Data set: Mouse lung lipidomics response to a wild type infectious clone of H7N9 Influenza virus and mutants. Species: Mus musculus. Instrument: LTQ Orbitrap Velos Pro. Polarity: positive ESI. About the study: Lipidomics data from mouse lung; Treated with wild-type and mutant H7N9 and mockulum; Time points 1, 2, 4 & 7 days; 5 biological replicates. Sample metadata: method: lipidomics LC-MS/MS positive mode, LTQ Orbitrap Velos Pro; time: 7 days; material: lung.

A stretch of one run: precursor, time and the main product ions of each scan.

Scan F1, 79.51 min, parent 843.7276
184.0268 100
184.8719 5
392.9762 1
617.4200 1
658.6385 2
683.6022 1
697.7651 1
720.5449 2
722.1973 2
755.6547 2
758.6746 5
767.8993 2
769.7407 3
782.0172 2
783.8895 9
784.7029 5
785.8053 2
797.8319 1
807.9052 3
808.8124 2
825.8009 56
826.8367 4

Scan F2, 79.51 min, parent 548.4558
99.0824 3
100.1121 100
101.1154 17
118.1190 3
121.0998 4
185.0931 3
202.1007 3
243.1408 3
305.1421 7
306.1438 6
306.7208 3
311.0248 3
318.9456 3
393.2995 3
409.4695 3
445.7819 3

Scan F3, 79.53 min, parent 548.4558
305.1694 14
306.1522 19
417.3020 10
418.3085 9
448.4160 25
449.3885 45
461.3627 7
473.3541 8
475.5272 20
485.4874 9
487.6745 9
488.5749 18
490.3172 21
491.3203 13
492.4004 11
493.2678 9
503.3637 14
512.5178 10
513.3946 9
529.6327 14
530.4636 100
531.4061 71

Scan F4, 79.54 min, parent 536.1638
100.1122 6
109.1012 2
147.0655 5
149.0448 57
167.0553 13
221.0841 12
223.0635 11
225.0427 4
239.0944 6
281.0511 86
283.0318 1
297.0817 2
299.0617 100
320.9191 2
326.9648 6
341.0179 10
344.9761 23
355.0677 2
359.0282 15
415.0365 49
417.8569 8
476.8700 8

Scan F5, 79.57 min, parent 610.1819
100.1121 4
149.0447 15
167.0551 3
221.0840 28
225.0434 2
239.0946 12
255.2313 1
266.9986 4
268.9771 2
281.0511 15
283.2634 9
285.0094 29
299.0616 18
326.9648 1
344.9761 5
355.0695 100
373.0805 1
400.9840 12
415.0363 9
418.9950 6
489.0528 2

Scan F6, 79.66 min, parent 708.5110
100.1119 8
133.0864 5
165.0919 2
184.0731 15
185.0766 4
185.9937 1
233.1878 2
241.9606 1
277.2175 3
413.3270 1
439.2048 5
448.8038 2
482.7745 1
495.2654 83
514.8840 3
540.8909 2
542.8841 2
544.6384 2
551.3276 100
607.3903 55
663.4540 9
693.8101 1

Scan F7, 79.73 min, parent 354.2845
103.0870 100
163.0454 1
175.0591 64
337.2731 31

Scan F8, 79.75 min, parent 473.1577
100.1125 2
102.1233 2
103.0754 8
104.0785 2
116.9679 39
123.0418 4
123.1161 2
134.9790 4
167.1536 3
181.0835 3
195.0356 100
195.1001 2
209.0783 4
237.0825 12
252.8241 2
267.1198 4
305.0933 5
360.1756 2
361.1556 10
417.2179 7
425.8603 2
461.0847 2

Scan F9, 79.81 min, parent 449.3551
85.0775 25
99.1250 18
141.0893 76
142.0917 56
143.0754 14
148.9875 5
150.0143 6
289.1929 36
290.1578 88
291.1495 100
307.2789 7
308.1743 25
309.1807 32
347.3151 5
375.2774 4
389.2986 14
391.1785 12
403.3934 5
413.4312 6
431.3488 74
432.2715 10
433.0907 15

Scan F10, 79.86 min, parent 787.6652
184.0665 100
185.0155 5
381.3074 1
392.3257 2
587.5708 1
597.5280 1
646.7408 1
657.4943 1
689.6793 1
713.3689 2
725.6445 1
727.6244 7
728.9547 2
729.7345 2
741.9846 2
744.7186 2
745.6626 2
768.7274 4
769.8464 33
770.9045 3

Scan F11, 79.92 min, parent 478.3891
151.1917 1
288.9591 2
293.3297 1
337.3107 1
371.2300 4
379.4460 1
391.4195 2
404.2604 2
415.3790 1
418.3993 3
419.2461 2
420.3706 3
433.3432 100
434.3842 2
436.3488 1
442.4763 2
443.4200 2
447.2376 1
460.4362 29
461.2917 19
474.3543 2
478.3849 27

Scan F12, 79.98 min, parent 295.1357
123.0749 8
137.1674 4
149.1645 5
157.0816 3
159.1147 3
165.1512 3
177.0538 5
179.1362 4
181.1447 3
193.1230 3
207.0113 44
221.2183 7
235.0927 12
237.0607 100
238.0543 3
239.1795 6
249.2013 7
253.0966 9
259.1532 9
267.2860 3
277.1700 88
278.1725 8

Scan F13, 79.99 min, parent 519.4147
123.1500 4
195.0894 4
263.1641 4
295.2522 4
313.2017 4
387.2414 4
420.3578 10
431.3602 10
443.3208 4
445.3122 9
459.3038 17
461.3568 16
462.2985 6
474.4129 4
475.4151 4
477.5651 6
483.4327 6
501.3916 100
502.4792 20
503.2388 5
510.4716 4
519.4177 60

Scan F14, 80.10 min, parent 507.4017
255.2174 5
349.3548 3
362.9104 3
377.2578 3
391.2737 4
405.3308 3
408.3894 3
419.3664 4
431.3062 3
433.4087 5
443.4372 3
447.3805 14
448.4673 10
449.4499 13
450.1300 12
461.5005 17
462.3519 100
471.4255 9
477.4889 3
489.4056 78
490.3168 10
498.6609 2

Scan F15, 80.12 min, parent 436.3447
100.1219 52
141.0562 1
165.1555 1
193.2400 1
306.2089 1
322.8932 7
324.0204 3
324.8560 6
337.3785 2
348.3225 2
373.1075 2
376.2856 4
377.3463 1
378.2880 5
390.4464 7
391.3138 100
392.2463 4
400.4030 2
401.2365 3
417.4970 4
418.3441 27
419.3005 9

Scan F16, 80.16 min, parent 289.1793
106.0824 37
107.0880 30
149.0944 7
163.1723 5
177.0840 9
191.1328 5
194.9748 6
201.1444 5
203.2573 5
207.1165 5
214.0948 6
215.2713 10
217.2675 6
228.2035 13
229.1037 65
230.0909 11
231.1974 8
243.2292 12
247.1794 18
252.9823 7
271.1988 100
272.1006 30

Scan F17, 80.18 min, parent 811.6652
183.9962 100
185.0291 4
391.2552 3
524.5355 3
537.6152 4
538.5597 13
551.5199 5
552.6748 5
576.0196 3
617.9014 19
626.7433 2
628.6095 5
629.5385 3
670.6644 7
671.6490 3
726.7079 4
737.5112 3
751.6686 9
752.6469 54
753.6620 16
793.6501 42
794.6224 8

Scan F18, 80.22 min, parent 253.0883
95.0856 3
100.1122 7
108.9265 69
109.1012 4
116.9680 7
121.1014 3
123.0803 4
123.1165 3
126.9370 14
132.9628 22
137.0962 2
149.1325 3
150.9734 6
168.9839 100
179.0674 3
193.1577 2
195.0355 6
195.1010 3
211.0305 17
211.1534 3
217.1581 3
235.1671 4

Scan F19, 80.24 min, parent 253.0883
100.0755 2
113.1123 2
123.1578 4
125.0466 2
137.0256 2
139.0638 2
151.1397 3
165.1333 3
168.8752 7
175.0508 3
179.0616 2
181.2035 3
193.0346 16
195.0651 25
197.0407 5
207.1834 6
210.0983 3
210.9517 100
217.1929 8
225.1168 4
235.1960 58
236.2061 5

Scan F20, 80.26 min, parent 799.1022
183.9703 49
325.1813 6
393.2521 7
429.1248 10
539.6085 8
547.4202 6
605.2020 11
616.8132 7
627.5491 7
657.6683 31
658.6348 14
725.6815 8
738.5948 9
739.5841 100
740.6151 58
741.7084 11
755.6782 24
756.6256 14
763.6162 12
765.7374 9
780.6876 53
781.7670 75

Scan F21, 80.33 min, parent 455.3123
123.0190 2
209.1228 3
267.1807 2
281.1385 3
295.1718 2
307.2260 2
315.1260 4
325.0610 5
329.1170 3
341.3423 2
356.3300 3
381.0075 2
395.2437 8
397.2644 3
399.2126 2
410.3273 5
413.3356 2
419.3604 2
437.2711 27
438.2682 12
446.9880 2
455.3131 100

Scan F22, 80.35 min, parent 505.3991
175.1034 7
221.2132 9
251.1670 6
282.1766 9
284.2453 7
285.2863 5
337.2578 5
359.2057 5
370.3374 6
389.3382 5
405.3170 7
406.3282 4
417.3506 13
431.5184 5
442.1746 5
445.4032 16
447.1644 12
460.0894 8
487.4232 100
488.3995 18
497.0038 10
499.7383 6

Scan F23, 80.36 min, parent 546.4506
141.1860 2
171.1120 1
281.2574 1
289.1781 2
327.2484 1
389.2653 1
446.7258 9
447.3785 100
448.3581 4
457.4936 1
470.4473 2
486.5219 2
488.4642 4
511.3265 2
527.8645 2
528.5792 13
529.4708 18

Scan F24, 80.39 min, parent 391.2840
113.0691 34
149.0190 99
166.9612 22
233.0834 2
251.0829 1
261.0041 20
277.1006 1
279.1506 100
331.2764 2
333.2840 2
345.4061 1
373.2868 11
374.3017 2

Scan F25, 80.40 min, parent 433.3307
99.1363 17
127.0499 54
141.0638 69
148.9479 17
167.0130 2
208.9622 5
210.8838 6
275.0620 95
289.0773 100
293.0885 25
307.1637 22
318.8990 7
320.8874 50
321.9064 4
322.8747 39
345.0855 3
373.1926 5
375.1573 3
387.3782 2
414.4803 4
415.3339 22
416.3263 11

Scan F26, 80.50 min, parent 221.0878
90.9525 3
102.9524 5
104.9681 12
116.9681 9
118.9837 100
132.9993 6
136.9943 3
160.9264 2
161.0305 56
175.1117 1
179.0411 20
179.1055 1
221.0876 94

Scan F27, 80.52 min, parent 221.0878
113.0719 4
117.0731 3
119.0595 6
121.1376 6
145.1832 5
147.1254 7
149.0602 3
151.1443 8
161.1104 39
162.0533 3
163.1443 18
164.0075 5
165.0755 12
175.1567 19
177.1706 6
178.1716 6
179.0782 9
185.2346 5
191.9268 3
193.2047 8
203.1305 100
204.1200 6

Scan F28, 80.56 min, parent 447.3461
85.1134 19
99.0374 16
141.0626 69
149.0229 6
166.9950 1
289.0338 100
307.1637 31
429.3250 1
431.0129 4

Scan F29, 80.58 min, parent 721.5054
184.0028 100
184.9740 27
405.4838 13
479.4029 12
575.2666 17
580.5442 17
591.4144 23
603.5006 13
605.5306 12
623.8184 13
633.5499 19
636.3361 13
645.5355 19
647.5780 14
661.5967 77
663.4634 44
664.3094 14
665.5217 12
685.5535 19
703.1357 76
703.7412 85
704.7620 17

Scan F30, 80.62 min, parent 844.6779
183.9679 100
185.0542 5
392.9475 3
547.5766 2
574.0420 2
587.5541 1
588.5873 1
631.1111 2
659.7639 3
661.7194 2
703.7164 2
720.7195 1
781.6307 1
782.7360 2
784.6484 2
785.5889 6
786.7960 2
800.4973 1
801.7168 2
808.8083 1
826.6930 27
827.7676 6

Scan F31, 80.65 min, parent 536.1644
100.1122 7
147.0654 5
149.0447 59
167.0553 11
221.0840 13
223.0633 9
225.0425 3
239.0944 7
281.0509 81
283.0294 2
299.0616 100
320.9200 2
326.9653 6
341.0175 11
344.9760 24
355.0696 2
358.8462 2
359.0280 15
415.0362 47
417.8562 6
476.8701 7
503.1055 2

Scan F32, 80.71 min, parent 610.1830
100.1121 5
147.0654 1
149.0447 18
167.0554 3
221.0839 27
225.0426 2
239.0946 12
255.2320 1
266.9985 7
268.9774 2
281.0511 16
283.2632 9
285.0095 30
299.0615 20
311.2933 2
326.9669 2
344.9758 5
355.0695 100
400.9841 12
415.0359 10
418.9951 6
489.0550 2

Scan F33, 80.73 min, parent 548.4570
97.0646 4
100.1121 100
101.1150 11
105.0444 4
109.1015 4
111.1173 3
113.0591 3
113.8960 3
123.0810 4
299.2007 3
305.1412 4
306.1411 6
313.1965 3
361.9298 3
445.7691 3
521.3358 4

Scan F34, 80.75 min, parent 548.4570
305.2046 12
306.1578 18
341.3081 6
417.3402 9
418.2334 18
447.3454 7
448.4485 13
449.3888 54
472.4008 6
475.4179 14
488.3274 27
489.9427 22
490.9390 12
503.4034 10
504.3318 7
512.5614 10
513.4972 11
520.7606 6
529.4832 11
530.4487 100
531.3835 59
539.6562 10

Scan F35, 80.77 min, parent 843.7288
184.0021 100
185.1744 4
383.3384 2
393.2071 3
639.6287 2
645.1251 2
656.6979 3
658.5790 2
689.9280 2
713.6901 2
749.8828 2
755.6627 2
758.5535 3
765.6154 2
769.4241 2
783.7510 6
785.1758 6
785.8547 3
807.9535 3
809.1028 2
825.8969 47
826.7635 4

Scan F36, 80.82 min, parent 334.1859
97.1051 33
99.0462 28
101.0472 42
109.0851 32
111.1027 41
113.0473 30
115.0407 34
141.0554 16
149.0939 35
157.0521 20
167.0545 29
169.0405 27
171.1839 36
204.1610 15
267.2360 14
274.3138 25
276.2528 16
292.2591 41
299.1793 15
306.3223 15
316.2071 80
317.1550 100

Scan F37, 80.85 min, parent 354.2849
103.0619 100
175.0539 71
337.2131 30

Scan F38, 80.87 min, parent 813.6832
183.9379 100
627.8107 2
628.5388 10
672.5627 1
673.6343 2
753.5839 4
754.6849 2
755.6798 2
771.6497 1
794.9777 3
795.7434 27
796.7119 2

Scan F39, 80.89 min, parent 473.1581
95.0862 2
100.1118 3
103.0753 8
105.1360 2
116.9680 36
123.0416 3
123.0804 3
134.9786 3
167.1535 3
181.0831 3
195.0358 100
204.7567 2
209.0779 4
237.0825 14
255.1176 2
267.1219 4
305.0928 5
313.1600 2
321.2872 1
325.1659 2
361.1572 11
417.2187 6

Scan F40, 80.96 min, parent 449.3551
86.1117 9
99.0606 27
141.0347 81
142.0708 65
143.0640 11
148.9527 7
150.9760 6
287.8698 5
289.2004 41
290.1959 100
291.1797 96
307.2538 11
308.1993 33
309.2061 33
347.3201 6
361.3957 5
389.2649 20
391.3293 11
403.3099 7
431.3656 84
432.3150 14
433.0844 18

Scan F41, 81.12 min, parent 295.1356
123.0945 9
137.0576 8
139.1677 5
177.1406 4
179.1741 7
181.1395 5
183.0665 4
193.1731 6
207.0028 50
209.0707 5
221.2216 6
223.1530 4
225.1353 4
235.0903 15
237.0708 100
238.9192 7
249.1922 11
253.1035 11
259.2390 6
267.2995 5
277.2295 100
278.2569 9

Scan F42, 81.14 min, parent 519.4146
195.0677 7
239.1460 6
253.1182 8
281.0594 9
313.2273 6
327.2144 6
371.2770 5
373.1389 6
387.2563 10
389.2779 8
431.4450 5
443.3537 5
445.4188 10
459.2742 25
461.3665 21
473.4420 5
475.3855 6
483.4959 8
500.3864 5
501.4181 100
502.3819 22
503.2275 11

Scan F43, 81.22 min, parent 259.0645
115.1225 15
156.2045 8
157.0049 31
161.1870 14
163.0479 9
165.1485 8
175.1163 18
185.2016 14
193.2214 9
198.2131 14
199.1541 49
203.1744 18
212.1984 11
213.1511 43
214.2086 17
215.0629 44
217.0896 79
227.2149 9
231.2795 48
240.2221 14
241.2083 98
242.2496 100

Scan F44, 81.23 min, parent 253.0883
95.0855 3
100.1121 7
108.9265 72
109.1010 5
116.9679 8
121.1010 2
123.0805 4
123.1167 3
126.9369 14
132.9627 23
149.1324 3
150.9559 2
150.9731 6
168.9838 100
179.0675 2
195.0354 9
195.1006 3
197.1179 3
211.0304 18
211.1527 3
217.1575 2
235.1656 4

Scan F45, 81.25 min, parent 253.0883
59.0683 10
111.1100 2
123.0429 5
137.1300 2
139.0402 2
151.1859 4
169.0725 7
175.1404 3
177.1570 2
179.1628 6
189.2195 3
193.0176 16
195.0311 21
196.0236 2
197.1539 3
207.1072 7
209.1184 2
210.9834 100
217.2392 10
225.1347 5
235.1508 61
236.2866 2

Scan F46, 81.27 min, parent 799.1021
184.0993 48
429.0428 10
525.4397 6
591.6565 7
604.8605 6
655.7363 6
656.7322 8
657.6707 38
658.6936 12
710.8988 8
711.8107 10
738.6785 11
739.6173 100
740.6781 44
741.5660 13
755.5906 30
756.6610 15
762.9911 6
763.7123 8
767.2122 6
780.8290 31
781.8689 51

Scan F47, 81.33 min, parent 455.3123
209.0645 11
251.1667 11
255.1242 9
267.1774 12
295.1581 10
315.2320 15
323.2611 8
325.2184 12
329.1708 13
337.2290 8
341.2172 8
367.2740 15
379.2250 9
381.1936 27
395.2584 39
396.1423 9
397.2784 22
399.1565 17
419.2196 12
436.5101 10
437.4075 100
438.3896 32

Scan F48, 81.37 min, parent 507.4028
151.0150 4
193.1388 4
225.1287 4
253.0654 4
285.0699 4
307.1450 4
389.3022 4
407.2442 4
408.2766 4
419.3841 10
433.1508 3
447.3112 25
448.2542 10
449.1924 12
450.0244 23
461.4267 23
462.3445 100
471.4628 12
475.3280 4
488.7843 14
489.4463 98
490.2942 19

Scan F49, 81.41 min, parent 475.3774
141.1739 10
149.0433 5
155.1275 9
169.1242 8
237.1543 8
239.1345 8
271.1976 4
289.2152 15
303.2767 18
307.1922 9
317.1786 10
321.3305 8
363.1739 10
387.3134 4
401.2635 4
415.3411 9
417.3582 9
419.1992 100
429.3736 5
432.8494 4
457.3763 40
458.3107 9

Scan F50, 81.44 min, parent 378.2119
100.1379 26
111.0845 13
115.0414 12
123.0503 10
179.2274 9
227.1810 9
248.1266 18
279.2650 9
290.3109 10
291.2527 17
315.2368 13
318.3279 24
320.1428 16
333.1894 10
336.3285 17
341.2146 8
342.3428 10
343.2694 18
359.3816 24
360.3051 100
361.1856 73
362.1344 8

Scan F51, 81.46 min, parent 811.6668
184.0282 100
185.0431 7
524.6013 3
537.5362 10
538.5988 12
551.8047 3
552.6553 3
576.1445 4
618.1158 13
619.1384 3
626.6741 3
628.7371 6
670.9117 4
726.2646 3
750.1370 3
751.6909 19
752.6425 48
753.6196 19
767.8613 3
779.5863 3
793.7312 39
794.6232 10

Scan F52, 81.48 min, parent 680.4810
324.2103 2
487.1904 5
535.3469 3
551.4279 2
563.4592 4
567.4215 3
606.4691 7
607.4340 3
608.5407 7
617.6208 4
620.4320 8
621.4014 2
622.5786 6
623.3666 5
624.3985 29
627.1160 6
635.3256 6
644.6407 4
645.6111 9
648.4337 3
662.4913 100
663.4667 34

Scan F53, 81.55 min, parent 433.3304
85.1098 33
99.0413 18
127.0150 59
141.0847 68
148.9552 18
208.8005 5
210.9798 5
275.0406 98
289.0498 100
293.1226 27
307.1295 24
318.8772 8
320.8942 56
321.9337 3
322.9073 41
345.0361 5
372.8114 3
373.4231 5
375.3688 4
414.4479 6
415.3391 22
416.2278 8

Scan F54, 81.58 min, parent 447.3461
83.1043 1
85.0592 18
141.0106 70
148.9577 5
289.0699 100
289.8412 1
307.1221 30
431.0916 5

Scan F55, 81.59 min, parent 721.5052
183.9330 91
185.0154 26
409.2732 10
433.2518 10
465.4756 10
469.3629 18
483.3867 10
489.5331 12
517.4797 12
533.6018 17
623.0330 13
623.6779 10
633.6479 10
647.3273 16
661.5293 84
662.5793 16
663.5156 33
675.6971 10
685.6530 12
702.8655 20
703.6605 100
704.5011 18

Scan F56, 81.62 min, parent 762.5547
100.1121 65
124.9998 2
184.0730 100
185.0767 4
186.0775 2
495.2648 5
551.3271 10
607.3901 7
663.4521 2

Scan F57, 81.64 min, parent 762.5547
184.0084 37
185.0921 2
505.1207 1
506.2746 1
507.1989 1
524.1881 1
577.4479 4
607.3273 9
621.5546 2
663.4357 100
664.2272 5
702.6394 1
717.7733 1
744.0190 2
744.6752 8
745.5966 5

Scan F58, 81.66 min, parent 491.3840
195.0732 5
255.0866 6
305.2258 5
333.1754 7
377.3201 7
389.4464 6
391.0922 6
392.3188 10
393.4386 5
403.3652 9
417.2766 11
431.3805 23
433.3995 19
435.2141 20
445.4358 9
446.3446 6
450.0656 9
455.4188 10
456.2916 5
473.3333 100
474.2629 11
482.8882 7

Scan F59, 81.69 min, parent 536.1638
100.1121 6
109.1010 1
147.0652 5
149.0447 60
167.0552 11
221.0838 11
223.0631 10
225.0425 3
239.0944 6
281.0509 85
299.0616 100
320.9185 2
326.9654 6
341.0175 12
344.9759 24
355.0689 3
358.8423 2
359.0280 15
415.0363 47
417.8578 7
476.8704 5
503.1063 3

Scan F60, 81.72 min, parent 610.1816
100.1119 5
147.0654 1
149.0446 16
167.0554 3
221.0838 29
225.0426 2
239.0944 13
255.2312 2
266.9985 6
281.0508 15
283.2624 9
285.0092 30
299.0613 18
326.9659 1
344.9759 5
355.0692 100
400.9835 10
415.0362 9
418.9945 7
489.0544 2

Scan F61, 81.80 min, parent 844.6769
183.9987 100
184.9286 10
393.0580 3
449.0360 2
458.7187 2
547.5983 1
588.7238 2
606.5801 2
639.6453 2
659.7756 5
703.8514 2
756.8701 2
758.4592 2
759.8323 2
783.0106 2
784.7917 5
785.6407 4
786.5907 3
798.2671 2
799.8645 1
826.6693 25
827.6183 9

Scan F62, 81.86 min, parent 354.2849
103.0526 100
175.0275 69
267.0822 1
294.2093 1
335.3572 1
336.3522 8
337.2021 31
354.2837 1

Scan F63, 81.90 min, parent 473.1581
95.0859 3
100.1120 4
103.0753 9
104.0796 2
109.1012 4
116.9679 49
123.0415 4
123.0801 3
134.9786 6
167.1544 3
181.0832 4
195.0356 100
209.0778 4
237.0829 9
255.1190 4
267.1194 4
281.1381 2
305.0930 6
306.0197 2
325.1610 2
361.1563 10
417.2180 5
